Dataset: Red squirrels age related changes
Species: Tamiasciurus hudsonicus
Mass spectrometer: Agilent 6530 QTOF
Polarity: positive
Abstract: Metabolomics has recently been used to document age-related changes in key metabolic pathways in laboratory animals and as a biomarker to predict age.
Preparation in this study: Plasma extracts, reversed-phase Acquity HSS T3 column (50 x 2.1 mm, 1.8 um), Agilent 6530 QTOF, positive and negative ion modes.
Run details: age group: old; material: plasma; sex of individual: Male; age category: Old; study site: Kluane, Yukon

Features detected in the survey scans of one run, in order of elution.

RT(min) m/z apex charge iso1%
0.72 279.182 3.4e3 - -
0.72 662.975 3.1e3 - -
0.73 178.996 1.6e4 - -
0.73 258.106 8.4e3 - -
0.73 376.051 5.1e3 - -
0.73 373.010 3.8e3 - -
0.73 145.097 3.4e3 - -
0.74 129.011 1.9e4 - -
0.74 686.994 1.8e4 1 21
0.74 901.006 1.5e4 1 29
0.74 643.029 1.3e4 1 22
0.74 708.977 1.0e4 - -
0.74 879.024 1.0e4 1 33
0.74 138.999 8.1e3 - -
0.74 252.965 7.7e3 - -
0.74 310.106 6.9e3 - -
0.74 147.020 6.6e3 - -
0.74 176.099 6.5e3 - -
0.74 466.978 4.2e3 - -
0.74 198.028 3.8e3 - -
0.74 231.132 3.5e3 - -
0.74 90.048 3.3e3 - -
0.74 236.145 3.0e3 - -
0.74 230.985 1.2e4 - -
0.74 922.993 1.1e4 1 33
0.74 286.115 1.1e4 1 20
0.74 417.054 8.3e3 - -
0.74 407.035 6.9e3 - -
0.74 156.069 6.5e3 - -
0.74 494.965 5.9e3 - -
0.74 730.960 5.1e3 1 25
0.74 944.971 5.1e3 1 31
0.74 114.058 3.3e3 - -
0.75 439.037 1.2e4 1 14
0.75 169.051 1.0e4 - -
0.75 316.930 8.1e3 - -
0.77 204.049 1.6e4 - -
0.77 280.089 3.3e3 - -
0.78 80.942 1.2e4 - -
0.78 225.031 4.7e3 - -
